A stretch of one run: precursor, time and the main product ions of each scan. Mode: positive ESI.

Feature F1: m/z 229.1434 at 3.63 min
strong (>30%): 133.101 151.112 109.101
medium (5-30%): 91.055 107.086 105.070 93.070 81.070 67.055 173.059 85.065 109.065 169.122 123.117 134.105 145.065 185.132 201.127

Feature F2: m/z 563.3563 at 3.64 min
strong (>30%): 563.355 531.328 447.270
medium (5-30%): 363.214 429.260 403.244 279.157 532.330 545.345 345.205
weak (<5%): 391.246 193.121 421.253 261.147 165.088 249.146 125.057 205.118

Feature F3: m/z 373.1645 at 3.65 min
strong (>30%): 137.060 253.122 151.075 189.091 285.111
medium (5-30%): 253.085 157.065 267.101 221.060 221.095 225.091 129.070 193.101 161.059 163.075 249.091 119.049 193.064

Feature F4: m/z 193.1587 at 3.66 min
strong (>30%): 135.117 93.070 107.086
medium (5-30%): 175.148 133.101 119.086 193.159 105.070 109.065 81.070 95.086 133.065 69.070 161.060 137.096 109.101 123.080 136.120

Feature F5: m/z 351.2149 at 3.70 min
strong (>30%): 351.215
medium (5-30%): 81.070 93.070 95.086 107.086 91.055 119.086 135.117 79.055 105.070 67.055 121.102 55.055 109.065 83.086
weak (<5%): 133.101 263.162 97.065

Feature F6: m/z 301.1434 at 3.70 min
strong (>30%): 227.143 255.138 237.127 83.050 240.114
medium (5-30%): 265.122 241.122 283.134 268.109 250.099 223.112 213.127 213.091 69.034 189.054 159.080 187.076 185.096

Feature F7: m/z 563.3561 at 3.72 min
strong (>30%): 563.356 531.329 447.270
medium (5-30%): 545.342 363.213 279.156 429.259 345.204 403.243
weak (<5%): 319.189 471.310 268.121 337.197 146.876 64.084 377.232 135.897

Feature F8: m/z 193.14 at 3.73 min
strong (>30%): 119.049
medium (5-30%): 120.052 193.141 100.076
weak (<5%): 72.045

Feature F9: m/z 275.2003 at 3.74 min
strong (>30%): 275.200 133.101 105.070 119.086 147.117 91.055 81.070 107.086 95.086 93.070 145.101 131.085 67.055
medium (5-30%): 159.117 79.055 69.071 161.132 55.055

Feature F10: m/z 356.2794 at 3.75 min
strong (>30%): 296.258
medium (5-30%): 356.279 278.247 116.071 297.261 81.070 208.206 94.065
weak (<5%): 95.086 109.101 67.055 338.268 260.237 135.116 123.117 61.029

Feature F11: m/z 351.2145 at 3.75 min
strong (>30%): 351.214
medium (5-30%): 81.070 93.070 95.086 105.070 119.086 309.096 121.102
weak (<5%): 145.101 123.081 83.061 67.055

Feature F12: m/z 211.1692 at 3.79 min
strong (>30%): 107.086 71.050 135.117 105.070
medium (5-30%): 175.148 95.086 81.070 119.086 109.101 133.101 125.096 93.070 123.117 193.159 121.101 69.070 137.096 153.127

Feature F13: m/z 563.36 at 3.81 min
strong (>30%): 563.356 447.271
medium (5-30%): 531.329 271.060 363.215 545.343 429.261 279.157 505.313 403.242
weak (<5%): 245.115 261.145 532.339 319.187 421.254 448.276 277.139 125.914

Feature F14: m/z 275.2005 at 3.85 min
strong (>30%): 133.101 275.200 105.070 119.086 147.116 81.070 91.054 107.086
medium (5-30%): 95.086 93.070 145.101 67.055 131.085 159.117 121.101 79.055 69.070 161.132

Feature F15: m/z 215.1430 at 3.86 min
strong (>30%): 215.143 173.096
medium (5-30%): 187.148 159.081 145.101 159.116 64.915 131.086 157.101 105.070 197.132
weak (<5%): 187.111 95.086 174.099 155.085 182.109 69.071 173.131

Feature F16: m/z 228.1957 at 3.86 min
strong (>30%): 95.086 109.101 81.070 83.086 67.055
medium (5-30%): 212.066 69.070 55.055 97.101 175.147 133.101 119.086 97.065 93.070 107.086 105.070 111.080
weak (<5%): 79.055

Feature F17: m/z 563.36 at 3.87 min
strong (>30%): 563.355 531.330 447.270
medium (5-30%): 363.213 545.343 403.245 279.155 261.145 345.202 319.186 429.260
weak (<5%): 267.157 177.088 195.099 189.826 520.630 414.833 165.091

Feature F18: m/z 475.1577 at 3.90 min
strong (>30%): 475.157
weak (<5%): 121.101 135.117 119.086 117.868 256.189 120.040

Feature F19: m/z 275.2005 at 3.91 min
strong (>30%): 133.101 275.200 105.070 147.117 119.086 81.070 91.055 93.070 107.086
medium (5-30%): 95.086 145.101 79.055 159.117 131.086 69.070 67.055 121.101 83.086

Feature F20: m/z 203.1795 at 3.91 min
strong (>30%): 203.179 147.117 95.086 119.086 109.101 133.101 105.070 107.086 81.070
medium (5-30%): 161.132 121.101 175.148 93.070 123.117 84.960 69.070 67.055 135.117

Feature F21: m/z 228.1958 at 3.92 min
strong (>30%): 95.086 109.101 83.086 81.070 67.055
medium (5-30%): 97.101 55.055 69.070 175.147 133.101 201.126 119.085 93.070 123.116 212.065 97.065 121.101 147.117

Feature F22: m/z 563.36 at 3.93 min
strong (>30%): 563.356 447.273
medium (5-30%): 531.329 363.215 545.343 347.219 345.202 429.261 249.145 403.246 279.156 261.146 313.175 448.275 348.223 319.188 177.088
weak (<5%): 267.158

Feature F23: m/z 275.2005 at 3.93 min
strong (>30%): 133.101 119.086 105.070 147.117 275.200 81.070 91.055 93.070 107.086 95.086 67.055 145.101 79.055 121.101 109.101
medium (5-30%): 69.070 131.086 55.055

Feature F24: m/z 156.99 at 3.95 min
strong (>30%): 115.964 125.003 106.992
medium (5-30%): 74.938 133.975 97.008 92.948 78.997 126.955 102.092 53.940
weak (<5%): 110.071 72.938 114.966 133.950 113.964 142.077 144.966

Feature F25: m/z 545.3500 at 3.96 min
strong (>30%): 545.346
medium (5-30%): 429.258 527.333
weak (<5%): 513.319 261.146 114.091 81.070 332.954 319.188 123.002 253.749

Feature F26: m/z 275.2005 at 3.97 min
strong (>30%): 275.200 133.101 119.086 105.070 147.117 91.055 81.070 93.070 145.101 95.086 107.086 67.055
medium (5-30%): 159.117 131.085 79.055 69.070 55.055 161.132

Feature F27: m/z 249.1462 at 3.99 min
strong (>30%): 217.120
medium (5-30%): 175.109 218.123
weak (<5%): 80.024 226.954 249.147 133.101 107.086 203.938 81.070

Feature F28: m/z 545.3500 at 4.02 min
strong (>30%): 545.345
medium (5-30%): 429.260 513.316 527.333 345.204
weak (<5%): 261.145 411.249 177.089 109.102 174.106 394.431 261.115 54.078 70.909

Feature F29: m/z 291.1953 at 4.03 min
strong (>30%): 135.080 119.086 81.070 147.080 145.101 93.070 107.086 117.070 79.055 131.085 109.065 105.070 97.101 67.055
medium (5-30%): 273.185 57.034 161.096 55.055

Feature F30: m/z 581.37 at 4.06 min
strong (>30%): 579.130 449.286 347.219 321.204 279.157 114.091
medium (5-30%): 549.336 539.094 165.088 531.331 429.261 547.356 209.116 363.214 447.272 477.313 421.255 209.164

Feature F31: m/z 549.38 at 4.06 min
strong (>30%): 549.376
medium (5-30%): 517.352 347.220
weak (<5%): 531.361 263.161 432.281 237.062 536.503 377.272 152.988 473.325 156.205 145.031 225.037 92.030

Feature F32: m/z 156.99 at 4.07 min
strong (>30%): 115.964 125.003 106.992 74.938
medium (5-30%): 133.975 97.008 92.948 78.997 126.955
weak (<5%): 113.964 53.940 110.071 72.938 114.965 142.078 133.950 116.972

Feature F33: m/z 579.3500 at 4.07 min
strong (>30%): 429.060 413.101 447.071 561.117
medium (5-30%): 263.161 347.221 447.270 296.068 135.044 430.063 363.215 279.156 229.120 547.321 177.088 267.156 403.082 133.066

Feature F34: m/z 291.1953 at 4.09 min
strong (>30%): 57.034 135.080 131.085 91.055 81.070 117.070 109.065 67.055 119.085 93.070 145.101 105.070 79.055 157.101
medium (5-30%): 107.086 147.080 217.158 95.086

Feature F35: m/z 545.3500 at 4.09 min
strong (>30%): 545.345 429.260 513.320
medium (5-30%): 261.146 345.203 527.333
weak (<5%): 485.285 249.147 430.262 411.248 514.324 208.244 222.915 199.986 347.218 105.100

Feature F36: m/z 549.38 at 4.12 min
strong (>30%): 549.376
medium (5-30%): 433.294 64.075 347.219 263.163 415.283 517.350 531.366
weak (<5%): 194.128 434.296 389.270 530.352 207.136 252.223 313.925 106.101

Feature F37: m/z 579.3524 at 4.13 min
strong (>30%): 447.273 429.058 363.214 331.189 229.120 263.162 413.100 313.179
medium (5-30%): 279.157 347.219 431.239 195.100 203.104 561.117 345.205 177.088 261.149 249.146

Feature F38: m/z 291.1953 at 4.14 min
strong (>30%): 119.086 147.080 81.070 145.101 79.055 107.086 67.055 97.102 55.055 91.055 135.080 105.070 95.086 93.070 131.086 161.096 117.070 125.096

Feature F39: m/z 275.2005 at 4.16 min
strong (>30%): 133.101 275.200 119.086 105.070 147.117 81.070 91.055 93.070 107.086 95.086 145.101
medium (5-30%): 159.117 121.101 69.070 131.086 55.055 67.055 161.132

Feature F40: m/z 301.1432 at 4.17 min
strong (>30%): 217.086 241.122
medium (5-30%): 283.133 243.101 255.138 121.065 237.127 218.089 265.122 268.109 223.111 286.119 213.127
weak (<5%): 211.075 189.054 225.090 242.126 240.115

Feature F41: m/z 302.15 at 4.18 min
strong (>30%): 217.086 241.122
medium (5-30%): 218.089 283.132 243.101 255.138 242.126 265.122 284.136 237.127 223.111 121.065 268.109 240.114 213.127
weak (<5%): 225.091 187.075 211.076

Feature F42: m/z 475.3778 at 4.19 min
strong (>30%): 95.086 121.101 107.086 109.101 133.101 147.117 135.117 189.163 81.070 161.132 119.086 215.179 173.133 145.101
medium (5-30%): 175.148 163.148 187.148 203.180

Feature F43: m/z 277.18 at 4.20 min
strong (>30%): 137.060
medium (5-30%): 81.070 93.070 107.086 95.086 121.101 67.055 135.117 133.101 111.044 79.055 105.070 69.071 147.117 109.101 109.065 119.086 55.055

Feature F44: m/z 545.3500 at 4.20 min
strong (>30%): 545.345 513.319
medium (5-30%): 429.261 345.205 261.146 527.334
weak (<5%): 347.223 411.249 430.263 514.320 249.144 231.137 353.039 177.054 277.176 86.995 57.918 303.194

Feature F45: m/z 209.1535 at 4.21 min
strong (>30%): 133.101 107.086 95.086 151.112 81.070 173.132 69.034 85.065
medium (5-30%): 105.070 203.938 149.132 97.065 93.070 131.085 191.143 71.050 209.153 117.960

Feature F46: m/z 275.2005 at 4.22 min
strong (>30%): 133.101 275.200 119.086 105.070 147.117 81.070 91.055 93.070 107.086 95.086
medium (5-30%): 159.116 67.055 145.101 79.055 131.085 121.101 69.070 55.055

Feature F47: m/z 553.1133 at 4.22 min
strong (>30%): 553.113
medium (5-30%): 403.045 377.065 511.103 401.103
weak (<5%): 421.055 135.044 335.054 404.047 153.018 521.087 538.090 378.069 284.069 121.028 133.065 283.059 402.992

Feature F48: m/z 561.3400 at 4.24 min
strong (>30%): 561.341 429.260 345.203 261.146 529.312 445.255 427.242
medium (5-30%): 329.172 361.198 511.300 249.146 543.324 413.229 401.226 177.089 277.140 190.095 418.099

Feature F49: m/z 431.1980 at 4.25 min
strong (>30%): 220.087 431.198 313.145
medium (5-30%): 237.113 195.092 221.090 314.148
weak (<5%): 119.060 133.101

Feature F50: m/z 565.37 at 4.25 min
strong (>30%): 565.368 229.119
medium (5-30%): 533.341 363.213 547.358 263.162 405.261 431.277 433.290 413.265 515.333 347.219 267.158 173.096 465.287 278.207 338.201 279.156

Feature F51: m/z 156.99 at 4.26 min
strong (>30%): 115.964 125.003 106.992 74.938
medium (5-30%): 133.975 97.008 92.948 78.997 126.955
weak (<5%): 113.964 53.940 110.071 72.938 116.972 114.966 142.078 133.950

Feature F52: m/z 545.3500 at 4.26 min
strong (>30%): 545.345
medium (5-30%): 513.318 429.261 345.204 527.333 261.147
weak (<5%): 430.266 361.237 319.189 487.306 191.104 279.159 249.146 411.251 469.294 385.238 307.187 177.088

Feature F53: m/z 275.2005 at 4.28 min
strong (>30%): 133.101 275.200 105.070 119.086 147.117 81.070 91.055 107.086 95.086 93.070
medium (5-30%): 145.101 69.070 159.117 131.086 161.132 121.101 106.087 79.055

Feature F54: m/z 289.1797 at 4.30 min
strong (>30%): 289.180
medium (5-30%): 159.080 57.034 119.086 271.169 135.080 107.086 79.055 233.154 107.049 67.055 55.055 81.070 147.080 121.065 91.054 97.101 105.070

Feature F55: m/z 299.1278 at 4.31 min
strong (>30%): 239.106 253.122 281.117 238.098 225.127
medium (5-30%): 266.093 240.110 235.111 271.133 254.125 241.086 210.103 225.093 256.109 211.112 263.106
weak (<5%): 299.127 211.075

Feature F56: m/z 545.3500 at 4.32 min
strong (>30%): 545.344
medium (5-30%): 429.261 513.319 63.917 345.203 261.147 527.333
weak (<5%): 63.921 191.105 177.088 403.240 249.147 411.253 361.198 201.164 511.338 443.278 279.158

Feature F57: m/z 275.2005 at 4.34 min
strong (>30%): 133.101 119.086 105.070 275.200 147.117 91.055 81.070 107.086
medium (5-30%): 93.070 95.086 145.101 159.117 67.055 161.133 79.055 69.070 131.086 109.101

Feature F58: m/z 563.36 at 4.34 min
strong (>30%): 563.358 531.328 447.271 279.156 363.212 429.260
medium (5-30%): 431.275 403.245 345.203 545.343 261.146 319.190 347.220 240.232 277.177 505.314 195.099 209.115

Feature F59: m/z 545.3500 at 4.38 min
strong (>30%): 545.345 64.080 429.262
medium (5-30%): 513.318 345.203 261.146 527.335
weak (<5%): 279.156 249.146 443.275 514.327 270.066 263.064 107.085 307.186 352.998 134.028 85.890

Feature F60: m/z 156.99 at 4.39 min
strong (>30%): 115.964 125.003 106.992
medium (5-30%): 74.938 133.975 97.008 92.948
weak (<5%): 126.955 78.997 110.071 142.077 113.964 72.938 53.940 114.966 133.950 116.973

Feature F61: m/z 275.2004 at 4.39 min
strong (>30%): 275.200 133.101 147.117 105.070 119.086 159.117 145.101 93.070 81.070 91.055 95.086 173.132 131.085 107.086
medium (5-30%): 67.055 69.070 121.101 161.132

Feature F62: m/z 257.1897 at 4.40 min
strong (>30%): 257.190 121.101 199.148 173.132 145.101 159.117
medium (5-30%): 157.101 171.117 131.085 183.117 185.132 239.180 119.086 95.086 133.101 197.133 93.070 107.086

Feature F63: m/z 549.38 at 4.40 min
strong (>30%): 549.376
medium (5-30%): 517.348 415.280 433.293 516.337 432.281 194.128 195.100 531.366
weak (<5%): 348.222 472.319 347.220 375.253 207.137 414.266 193.120 431.274 275.199

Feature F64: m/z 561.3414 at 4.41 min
strong (>30%): 561.348 429.261 345.204 529.312 261.146 511.299
medium (5-30%): 445.257 527.333 177.089 277.142 259.130 363.216 507.599 427.241 303.156 480.258 109.101 284.248

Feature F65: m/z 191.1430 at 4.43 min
strong (>30%): 191.143 133.101
medium (5-30%): 81.070 173.132 135.080 105.070 131.085 107.086 93.070 109.065 121.065 149.096 121.101 145.101 149.132 95.086 105.963 147.117

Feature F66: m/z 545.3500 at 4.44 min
strong (>30%): 545.345
medium (5-30%): 429.260 513.317 345.202 64.902 261.147 527.335
weak (<5%): 514.325 177.089 249.147 487.297 275.165 277.142 137.980 203.103 313.176 77.879

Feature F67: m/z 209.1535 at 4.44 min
strong (>30%): 99.044 153.091 133.101 151.112 203.938 117.960 71.050
medium (5-30%): 93.070 81.070 111.081 209.154 107.086 95.086 135.080 109.065 173.133 185.928 149.132

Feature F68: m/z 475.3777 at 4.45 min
strong (>30%): 223.169 205.159 121.101 95.086 133.101 109.101 107.086
medium (5-30%): 135.117 161.132 177.164 187.148 173.132 147.117 83.050 119.086 149.132 151.112 159.117

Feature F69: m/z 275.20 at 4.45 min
strong (>30%): 133.101 275.200 105.070 119.086 147.117 91.055 81.070 63.925 95.086 107.086 145.101 93.070
medium (5-30%): 67.055 131.086 121.101 159.116 69.070 55.055

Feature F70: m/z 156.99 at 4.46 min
strong (>30%): 115.964 125.003 106.992 74.938
medium (5-30%): 133.975 97.008 92.948 78.997 126.955
weak (<5%): 53.940 110.071 113.964 72.938 142.077 114.966 133.950 116.973

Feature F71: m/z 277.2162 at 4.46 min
strong (>30%): 93.070 107.086 121.101 135.117 81.070 95.086 79.055 67.055 277.216 149.132 69.070 109.101
medium (5-30%): 105.070 119.086 133.101 235.169 147.117 83.086

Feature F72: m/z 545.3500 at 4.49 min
strong (>30%): 545.345 64.083
medium (5-30%): 429.261 345.204 261.145 513.318 329.208 527.330 177.088
weak (<5%): 487.298 373.236 411.249 229.121 346.209 245.113 114.091 249.146 277.141

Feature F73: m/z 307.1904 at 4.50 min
strong (>30%): 111.044 83.050
medium (5-30%): 57.034 81.070 95.086 93.070 55.055 91.055 67.055 119.086 107.086 107.049 79.055 109.101 147.080 135.080 105.070 69.070

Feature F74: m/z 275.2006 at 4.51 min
strong (>30%): 275.200 147.117 133.101 119.086 105.070 91.055 64.091 159.117 93.070 81.070 95.086 145.101 107.086 131.085
medium (5-30%): 161.132 67.055 121.101 69.070

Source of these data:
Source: Euphorbiaceae
Acquired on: Q-Exactive Plus
Preparation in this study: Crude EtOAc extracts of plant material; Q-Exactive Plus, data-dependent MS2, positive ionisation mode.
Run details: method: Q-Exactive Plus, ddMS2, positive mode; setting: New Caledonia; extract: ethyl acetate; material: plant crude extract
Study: New Caledonian Euphorbiaceae part1
Accession: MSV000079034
